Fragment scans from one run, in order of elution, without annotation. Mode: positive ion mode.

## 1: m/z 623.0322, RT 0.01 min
{287.9449, 6}
{289.9420, 9}
{291.9365, 5}
{331.9512, 14}
{351.9585, 9}
{353.9538, 5}
{393.9692, 25}
{395.9630, 5}
{413.9759, 17}
{415.9744, 15}
{455.9887, 22}
{457.9787, 5}
{475.9933, 24}
{477.9908, 41}
{540.0064, 100}
{541.0083, 14}
{558.0179, 34}
{623.0320, 94}

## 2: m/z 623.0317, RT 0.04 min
{287.9499, 5}
{289.9464, 7}
{311.9456, 5}
{331.9524, 11}
{351.9601, 9}
{373.9619, 5}
{393.9691, 25}
{413.9741, 16}
{415.9712, 12}
{455.9874, 20}
{457.9845, 8}
{475.9933, 25}
{477.9880, 39}
{478.9826, 7}
{540.0057, 100}
{541.0066, 14}
{558.0188, 37}
{623.0326, 91}

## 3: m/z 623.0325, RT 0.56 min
{289.9428, 8}
{291.9396, 6}
{331.9502, 10}
{351.9608, 9}
{353.9560, 5}
{393.9681, 20}
{395.9685, 5}
{413.9756, 12}
{415.9742, 13}
{455.9852, 20}
{457.9843, 6}
{475.9956, 19}
{477.9883, 35}
{539.9116, 7}
{540.0059, 100}
{541.0083, 11}
{558.0178, 31}
{623.0326, 85}

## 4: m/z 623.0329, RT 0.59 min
{287.9485, 6}
{289.9396, 8}
{291.9404, 5}
{331.9520, 13}
{351.9591, 7}
{353.9513, 5}
{393.9705, 24}
{413.9746, 15}
{415.9710, 14}
{455.9861, 20}
{457.9848, 7}
{475.9954, 20}
{477.9867, 36}
{478.9837, 6}
{540.0079, 100}
{541.0078, 11}
{558.0137, 31}
{623.0331, 86}

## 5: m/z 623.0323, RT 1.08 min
{289.9412, 7}
{329.9586, 5}
{331.9503, 12}
{351.9607, 9}
{353.9566, 6}
{373.9655, 5}
{393.9671, 24}
{395.9643, 5}
{413.9775, 16}
{415.9706, 16}
{455.9877, 21}
{457.9840, 5}
{475.9954, 25}
{477.9872, 43}
{540.0073, 100}
{541.0108, 11}
{558.0166, 34}
{623.0320, 93}

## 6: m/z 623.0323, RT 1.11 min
{287.9491, 5}
{289.9430, 9}
{290.9268, 5}
{331.9516, 11}
{351.9591, 10}
{353.9563, 6}
{393.9714, 24}
{395.9676, 5}
{413.9770, 18}
{415.9724, 16}
{455.9871, 23}
{457.9730, 6}
{475.9946, 26}
{477.9895, 41}
{540.0053, 100}
{541.0109, 12}
{558.0168, 31}
{623.0319, 89}

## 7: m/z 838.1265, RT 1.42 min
{144.0796, 41}
{145.0892, 7}
{203.0759, 5}
{217.0952, 28}
{218.0901, 6}
{237.0405, 5}
{554.1099, 5}
{621.8655, 5}
{622.0259, 100}
{622.9666, 6}
{623.0313, 20}
{624.0277, 6}
{644.0177, 17}
{687.0298, 5}
{698.0344, 6}

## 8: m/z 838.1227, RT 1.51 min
{144.0806, 21}
{145.0780, 5}
{174.0481, 4}
{217.0609, 5}
{217.0918, 31}
{218.0535, 4}
{218.0879, 23}
{540.0059, 11}
{602.0157, 5}
{621.8985, 5}
{622.0284, 100}
{623.0253, 11}
{623.0560, 8}

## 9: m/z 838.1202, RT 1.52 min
{144.0792, 27}
{190.0995, 4}
{217.0988, 27}
{218.0627, 6}
{218.0916, 17}
{622.0212, 100}
{623.0312, 11}
{659.9626, 4}

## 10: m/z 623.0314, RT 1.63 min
{289.9436, 7}
{331.9557, 13}
{351.9597, 9}
{353.9552, 5}
{393.9689, 23}
{395.9680, 5}
{413.9767, 14}
{415.9724, 16}
{455.9891, 22}
{457.9844, 7}
{475.9934, 26}
{477.9887, 42}
{478.9904, 5}
{540.0059, 100}
{541.0127, 11}
{558.0157, 38}
{559.0188, 5}
{623.0318, 92}

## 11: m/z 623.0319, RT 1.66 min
{287.9492, 5}
{289.9436, 7}
{329.9577, 5}
{331.9529, 13}
{351.9619, 10}
{353.9544, 6}
{373.9645, 5}
{393.9706, 21}
{413.9758, 12}
{415.9740, 15}
{455.9872, 22}
{457.9840, 8}
{475.9937, 25}
{477.9891, 41}
{540.0060, 100}
{541.0130, 12}
{558.0164, 32}
{623.0320, 91}

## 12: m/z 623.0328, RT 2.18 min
{269.9380, 6}
{287.9453, 5}
{289.9437, 8}
{331.9550, 13}
{351.9574, 10}
{353.9562, 6}
{393.9679, 23}
{413.9756, 16}
{415.9719, 15}
{455.9859, 19}
{457.9825, 7}
{475.9938, 25}
{477.9905, 43}
{478.9807, 6}
{540.0061, 100}
{541.0078, 11}
{558.0184, 34}
{623.0319, 87}

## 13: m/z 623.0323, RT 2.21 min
{287.9467, 5}
{289.9423, 8}
{290.9302, 5}
{291.9416, 6}
{331.9537, 13}
{351.9594, 11}
{353.9555, 6}
{393.9693, 26}
{413.9763, 16}
{415.9710, 16}
{455.9862, 24}
{457.9839, 9}
{475.9944, 24}
{477.9895, 42}
{540.0068, 100}
{541.0125, 12}
{558.0157, 35}
{623.0324, 95}

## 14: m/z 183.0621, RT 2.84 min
{95.0384, 17}
{96.9457, 17}
{97.0701, 29}
{115.0525, 97}
{124.0475, 46}
{131.9724, 20}
{139.0732, 100}
{140.0511, 47}
{158.0085, 16}
{159.9543, 21}
{167.0790, 17}
{168.0722, 32}

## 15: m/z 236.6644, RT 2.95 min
{120.0815, 16}
{121.0675, 8}
{129.1032, 7}
{146.0640, 8}
{157.1065, 7}
{166.0870, 12}
{169.0867, 7}
{179.0417, 8}
{183.1474, 7}
{185.1037, 11}
{197.1511, 8}
{206.1289, 16}
{211.0735, 11}
{211.1189, 100}
{212.1161, 8}
{225.1708, 7}
{228.1430, 28}
{235.0977, 8}

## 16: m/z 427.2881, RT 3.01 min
{120.0796, 22}
{129.0939, 9}
{159.0876, 7}
{169.1325, 13}
{170.0743, 9}
{183.1536, 8}
{185.1642, 32}
{197.1251, 9}
{203.1135, 14}
{215.1378, 100}
{216.1118, 9}
{216.1392, 18}
{229.1566, 10}
{276.0816, 12}
{285.1102, 10}
{361.1472, 23}
{362.1475, 12}
{409.1530, 11}

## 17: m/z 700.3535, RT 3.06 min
{183.1124, 5}
{187.0752, 6}
{201.1248, 39}
{216.0959, 6}
{229.1532, 100}
{230.1599, 6}
{244.0954, 14}
{245.0803, 6}
{256.1107, 5}
{268.1278, 5}
{286.1394, 16}
{340.1478, 5}
{343.1544, 12}
{345.1604, 6}
{426.2047, 5}
{444.1860, 9}
{454.1961, 6}
{472.1857, 11}

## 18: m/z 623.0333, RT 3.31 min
{287.9474, 5}
{289.9420, 6}
{331.9492, 11}
{351.9576, 9}
{393.9712, 21}
{395.9663, 5}
{413.9759, 15}
{415.9734, 14}
{455.9873, 19}
{457.9814, 7}
{475.9977, 22}
{477.9872, 38}
{478.9827, 5}
{540.0060, 100}
{541.0054, 13}
{558.0171, 32}
{559.0192, 5}
{623.0327, 84}

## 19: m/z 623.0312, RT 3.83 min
{289.9419, 7}
{331.9536, 15}
{333.9539, 5}
{351.9590, 9}
{353.9577, 6}
{391.9723, 5}
{393.9704, 24}
{395.9658, 5}
{413.9770, 18}
{415.9765, 14}
{455.9843, 20}
{457.9822, 6}
{475.9944, 22}
{477.9875, 41}
{540.0060, 100}
{541.0115, 11}
{558.0177, 31}
{623.0336, 95}

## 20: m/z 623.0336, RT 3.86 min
{269.9368, 6}
{289.9426, 10}
{290.9262, 5}
{291.9427, 5}
{331.9544, 13}
{351.9577, 10}
{393.9682, 21}
{413.9785, 16}
{415.9697, 15}
{455.9867, 17}
{457.9818, 6}
{475.9926, 22}
{477.9894, 43}
{478.9920, 7}
{540.0059, 100}
{541.0062, 11}
{558.0173, 34}
{623.0311, 89}

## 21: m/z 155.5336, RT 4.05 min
{105.0569, 30}
{133.0087, 37}
{133.0275, 57}
{135.0467, 100}

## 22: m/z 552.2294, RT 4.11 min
{148.0071, 3}
{199.1560, 2}
{199.9603, 2}
{199.9931, 3}
{202.1604, 2}
{218.0029, 4}
{221.0518, 4}
{254.1864, 3}
{271.1493, 2}
{284.2374, 3}
{397.3094, 4}
{398.2971, 3}
{518.2604, 3}
{534.2228, 9}
{536.2508, 2}
{550.1639, 3}
{550.2000, 3}
{552.2266, 100}

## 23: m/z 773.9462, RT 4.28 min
{462.2662, 7}
{480.2758, 100}
{481.2798, 30}
{482.2791, 9}
{498.2871, 12}
{516.2961, 5}

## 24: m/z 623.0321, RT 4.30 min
{287.9475, 4}
{289.9408, 6}
{290.9276, 5}
{291.9386, 4}
{331.9537, 12}
{351.9592, 7}
{393.9699, 20}
{413.9786, 15}
{415.9726, 13}
{455.9876, 19}
{457.9835, 7}
{475.9939, 22}
{477.9888, 38}
{478.9848, 5}
{540.0063, 99}
{541.0110, 12}
{558.0175, 33}
{623.0316, 100}

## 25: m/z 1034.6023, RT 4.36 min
{462.2657, 7}
{480.2766, 100}
{481.2806, 32}
{482.2766, 11}
{498.2859, 11}
{516.2980, 5}

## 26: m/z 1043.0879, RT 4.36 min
{480.2781, 100}
{481.2840, 30}
{482.2797, 9}
{498.2889, 37}
{499.2917, 12}
{516.2992, 26}
{517.3037, 8}
{520.2644, 5}
{538.2788, 68}
{539.2858, 20}
{540.2956, 6}

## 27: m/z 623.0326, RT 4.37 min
{269.9379, 5}
{289.9440, 9}
{329.9586, 6}
{331.9523, 12}
{333.9497, 5}
{351.9594, 10}
{393.9696, 23}
{413.9760, 16}
{415.9727, 14}
{455.9857, 19}
{457.9806, 8}
{475.9940, 23}
{477.9901, 40}
{478.9858, 5}
{540.0066, 100}
{541.0090, 13}
{558.0172, 32}
{623.0309, 82}

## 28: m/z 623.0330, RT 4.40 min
{289.9428, 10}
{290.9278, 5}
{331.9514, 15}
{351.9579, 10}
{373.9650, 5}
{393.9691, 22}
{395.9641, 5}
{413.9764, 18}
{415.9727, 13}
{455.9879, 24}
{457.9817, 6}
{475.9946, 25}
{477.9892, 42}
{478.9901, 6}
{540.0069, 100}
{541.0087, 10}
{558.0162, 37}
{623.0325, 86}

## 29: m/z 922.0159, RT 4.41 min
{201.1600, 1}
{260.0886, 1}
{285.2706, 2}
{302.1306, 3}
{337.2461, 2}
{366.2096, 1}
{370.1465, 2}
{398.1924, 2}
{462.2881, 2}
{480.2758, 16}
{481.2559, 3}
{481.2913, 3}
{498.2899, 2}
{520.2654, 2}
{560.2486, 2}
{677.9585, 3}
{789.9892, 3}
{922.0151, 100}

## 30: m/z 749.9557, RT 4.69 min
{464.2802, 100}
{465.2841, 31}
{466.2863, 10}
{482.2895, 12}
{483.2958, 4}

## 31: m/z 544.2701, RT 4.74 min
{126.0213, 3}
{130.0555, 2}
{306.3627, 2}
{321.2579, 2}
{496.6646, 3}
{502.2007, 2}
{506.2401, 2}
{508.2417, 3}
{510.2523, 3}
{518.1987, 3}
{520.2388, 5}
{523.2438, 2}
{524.2386, 3}
{526.2186, 4}
{526.2695, 3}
{538.2393, 3}
{542.2478, 4}
{544.2683, 100}

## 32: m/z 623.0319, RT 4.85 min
{287.9476, 7}
{289.9426, 7}
{331.9509, 13}
{351.9599, 9}
{373.2719, 37}
{374.2748, 9}
{393.9697, 27}
{413.9770, 14}
{415.9709, 14}
{431.2755, 43}
{432.2766, 7}
{455.9866, 18}
{475.9922, 19}
{477.9884, 41}
{540.0056, 100}
{541.0090, 11}
{558.0172, 34}
{623.0305, 99}

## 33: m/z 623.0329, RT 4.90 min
{287.9468, 5}
{289.9432, 6}
{329.9566, 5}
{331.9506, 12}
{351.9600, 11}
{353.9519, 6}
{393.9717, 27}
{413.9784, 15}
{415.9749, 14}
{455.9872, 19}
{457.9857, 7}
{475.9924, 22}
{477.9878, 40}
{478.9886, 7}
{540.0061, 97}
{541.0097, 13}
{558.0162, 36}
{623.0323, 100}

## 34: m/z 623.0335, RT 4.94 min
{125.9914, 5}
{287.9434, 5}
{289.9421, 7}
{331.9511, 9}
{333.9494, 5}
{351.9602, 9}
{393.9704, 24}
{413.9765, 13}
{415.9720, 15}
{455.9885, 21}
{457.9808, 6}
{475.9953, 22}
{477.9902, 45}
{540.0052, 100}
{541.0101, 13}
{558.0182, 33}
{559.0216, 6}
{623.0320, 98}

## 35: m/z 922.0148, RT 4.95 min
{347.2054, 2}
{373.2718, 3}
{431.2937, 3}
{464.2863, 2}
{478.2604, 4}
{480.1959, 3}
{480.2756, 9}
{482.2972, 6}
{498.2823, 3}
{500.3114, 2}
{511.2155, 3}
{514.2546, 13}
{515.2244, 3}
{516.2416, 2}
{565.9758, 2}
{677.9814, 3}
{789.9981, 4}
{922.0142, 100}

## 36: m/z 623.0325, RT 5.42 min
{287.9476, 7}
{289.9443, 6}
{291.9384, 6}
{329.9602, 6}
{331.9517, 11}
{351.9612, 10}
{393.9699, 25}
{413.9768, 19}
{415.9719, 13}
{455.9849, 18}
{457.9812, 7}
{475.9933, 24}
{477.9904, 39}
{478.9924, 6}
{540.0057, 100}
{541.0053, 13}
{558.0175, 32}
{623.0313, 94}

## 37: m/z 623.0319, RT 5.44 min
{269.9375, 7}
{287.9485, 5}
{289.9441, 7}
{331.9515, 14}
{351.9599, 10}
{352.9485, 5}
{373.9625, 5}
{393.9705, 22}
{413.9780, 13}
{415.9700, 16}
{455.9864, 18}
{457.9832, 9}
{475.9949, 22}
{477.9879, 47}
{540.0077, 100}
{541.0103, 17}
{558.0176, 30}
{623.0330, 80}

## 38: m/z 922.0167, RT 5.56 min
{132.9832, 3}
{140.0666, 16}
{282.2812, 6}
{357.2810, 6}
{383.3276, 13}
{401.3460, 4}
{415.2766, 7}
{417.2947, 3}
{436.3739, 6}
{441.3344, 4}
{449.2608, 8}
{450.2657, 3}
{481.2827, 3}
{491.2054, 4}
{495.2193, 15}
{528.3094, 3}
{789.9411, 4}
{922.0164, 100}

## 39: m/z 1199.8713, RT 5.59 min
{357.2768, 7}
{415.2798, 100}
{416.2840, 27}
{433.2914, 22}
{434.2959, 6}
{807.5721, 4}

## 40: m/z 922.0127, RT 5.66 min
{184.0605, 4}
{256.9209, 3}
{282.2775, 4}
{302.1977, 3}
{312.1417, 3}
{495.2007, 3}
{554.1678, 3}
{626.4760, 3}
{677.9626, 3}
{789.9802, 3}
{922.0123, 100}

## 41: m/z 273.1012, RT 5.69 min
{140.0484, 9}
{167.0578, 45}
{185.0183, 4}
{185.0710, 100}
{186.0700, 17}
{213.0692, 7}
{256.2650, 5}
{273.1024, 23}

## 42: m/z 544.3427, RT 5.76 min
{104.1047, 15}
{146.9813, 4}
{184.0726, 100}
{483.2473, 13}
{484.2631, 5}
{485.2113, 6}
{526.3356, 4}

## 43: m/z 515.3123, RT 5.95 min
{104.1058, 36}
{146.9806, 19}
{313.2745, 19}
{459.2451, 100}
{460.2529, 5}
{480.2516, 5}

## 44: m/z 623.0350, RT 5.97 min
{269.9390, 7}
{287.9490, 7}
{289.9427, 12}
{331.9533, 14}
{351.9575, 12}
{353.9618, 7}
{373.9647, 7}
{393.9695, 25}
{413.9746, 16}
{415.9693, 13}
{455.9827, 21}
{457.9827, 8}
{475.9911, 26}
{477.9872, 38}
{540.0076, 100}
{541.0126, 14}
{558.0153, 36}
{623.0320, 88}

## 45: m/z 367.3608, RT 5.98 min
{135.1117, 8}
{152.0599, 21}
{153.0695, 19}
{194.9576, 10}
{215.0280, 11}
{215.1733, 7}
{229.1056, 10}
{233.0367, 42}
{234.0339, 14}
{248.9814, 38}
{251.0419, 29}
{266.9894, 21}
{325.0095, 18}
{327.0786, 100}
{328.0814, 29}
{343.0225, 46}
{344.0283, 12}
{346.0464, 7}

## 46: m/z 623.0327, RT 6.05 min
{289.9437, 7}
{290.9263, 5}
{311.9565, 5}
{331.9536, 12}
{351.9627, 11}
{393.9726, 21}
{395.9664, 6}
{413.9763, 20}
{415.9728, 14}
{455.9844, 18}
{457.9842, 11}
{475.9907, 25}
{477.9901, 41}
{540.0045, 100}
{541.0083, 12}
{558.0159, 37}
{559.0188, 6}
{623.0293, 91}

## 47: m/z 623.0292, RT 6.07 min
{287.9466, 6}
{289.9425, 12}
{331.9536, 13}
{333.9510, 7}
{351.9540, 9}
{353.9525, 6}
{393.9698, 28}
{413.9801, 21}
{415.9726, 13}
{455.9886, 26}
{457.9859, 8}
{475.9953, 19}
{477.9909, 48}
{478.9802, 7}
{540.0045, 96}
{541.0040, 11}
{558.0192, 30}
{623.0336, 100}

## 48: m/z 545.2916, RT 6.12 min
{104.1023, 15}
{142.9369, 100}
{146.9747, 11}
{157.0968, 4}
{167.1199, 4}
{184.0749, 33}
{199.0332, 4}
{200.9122, 4}
{257.0780, 5}
{273.9947, 5}
{290.8741, 4}
{322.9845, 5}
{339.2535, 5}
{485.2014, 5}
{485.2460, 21}
{486.2755, 8}
{545.2926, 42}

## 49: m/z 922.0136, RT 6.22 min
{209.0145, 4}
{361.9177, 4}
{484.0328, 3}
{529.0595, 4}
{677.9746, 4}
{789.9521, 3}
{790.0103, 9}
{922.0119, 100}

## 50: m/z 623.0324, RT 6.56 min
{289.9407, 12}
{290.9305, 9}
{331.9581, 11}
{333.9490, 7}
{351.9616, 11}
{353.9490, 8}
{373.9642, 6}
{393.9696, 31}
{413.9759, 15}
{415.9691, 11}
{455.9837, 20}
{457.9769, 9}
{475.9936, 31}
{477.9892, 42}
{540.0082, 100}
{541.0072, 17}
{558.0201, 34}
{623.0311, 79}

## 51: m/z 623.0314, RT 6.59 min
{245.9362, 7}
{287.9435, 7}
{289.9453, 10}
{311.9482, 7}
{331.9511, 14}
{351.9625, 12}
{353.9561, 8}
{393.9703, 22}
{413.9709, 13}
{415.9728, 15}
{455.9855, 19}
{475.9882, 21}
{477.9897, 42}
{478.9882, 7}
{540.0053, 100}
{541.0069, 12}
{558.0155, 32}
{623.0311, 80}

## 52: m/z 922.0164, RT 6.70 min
{146.9862, 5}
{184.0728, 6}
{297.2364, 9}
{301.1387, 45}
{302.1422, 6}
{342.0834, 4}
{464.8897, 4}
{465.2303, 4}
{643.9167, 4}
{644.0299, 5}
{666.4731, 5}
{668.4697, 4}
{677.9533, 5}
{725.5320, 6}
{922.0151, 100}

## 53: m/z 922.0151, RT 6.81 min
{184.0715, 5}
{301.1381, 59}
{302.1437, 9}
{303.1475, 4}
{427.9798, 5}
{644.0173, 9}
{725.5333, 8}
{726.5544, 4}
{922.0104, 100}

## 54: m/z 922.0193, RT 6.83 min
{152.0715, 5}
{172.0448, 4}
{190.0465, 4}
{245.0786, 5}
{301.1339, 61}
{302.1397, 9}
{365.8756, 4}
{644.0405, 5}
{666.4839, 5}
{677.9807, 4}
{726.5696, 4}
{922.0068, 100}

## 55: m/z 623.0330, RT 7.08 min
{289.9377, 10}
{290.9248, 6}
{331.9532, 16}
{351.9607, 14}
{373.9612, 6}
{393.9679, 26}
{413.9748, 13}
{415.9691, 14}
{455.9834, 24}
{457.9808, 7}
{475.9991, 24}
{477.9877, 38}
{478.9772, 6}
{519.9985, 5}
{540.0043, 100}
{541.0051, 15}
{558.0146, 36}
{623.0284, 83}

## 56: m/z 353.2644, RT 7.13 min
{98.9871, 5}
{124.9985, 13}
{184.0733, 100}
{185.0747, 5}
{264.1949, 5}
{264.2669, 41}
{265.2579, 6}
{265.2764, 6}
{353.2659, 9}

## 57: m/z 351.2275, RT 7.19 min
{125.0001, 21}
{147.1138, 6}
{149.1286, 5}
{181.0312, 5}
{184.0707, 100}
{185.0753, 10}
{187.0322, 5}
{221.0982, 5}
{264.1843, 5}
{264.2652, 53}
{265.2713, 11}
{309.2305, 6}
{351.2302, 7}

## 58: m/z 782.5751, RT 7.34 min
{123.1177, 5}
{146.9806, 20}
{177.0100, 5}
{184.0733, 100}
{541.4984, 5}
{542.4558, 8}
{542.4914, 14}
{577.5138, 11}
{578.5336, 8}
{599.4859, 7}
{600.5193, 7}
{601.5092, 8}
{666.4798, 10}
{667.4868, 6}
{723.4898, 12}
{725.4836, 6}
{725.5532, 14}
{726.5702, 5}

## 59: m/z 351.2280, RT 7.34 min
{122.0381, 5}
{124.9691, 5}
{124.9835, 5}
{125.0009, 31}
{166.0663, 5}
{184.0280, 7}
{184.0709, 100}
{185.0760, 7}
{256.2542, 7}
{264.2140, 5}
{264.2682, 50}
{265.2661, 14}

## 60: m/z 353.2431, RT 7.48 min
{124.1013, 5}
{124.9714, 7}
{125.0003, 9}
{158.9644, 8}
{182.1173, 5}
{184.0107, 8}
{184.0728, 100}
{185.0591, 9}
{264.2351, 16}
{264.2673, 56}
{265.2733, 10}
{309.2209, 5}

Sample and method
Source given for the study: animalia
Acquired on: maXis
Preparation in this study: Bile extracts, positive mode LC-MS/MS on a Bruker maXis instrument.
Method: positive mode LC-MS/MS, maXis
Material: bile
Study: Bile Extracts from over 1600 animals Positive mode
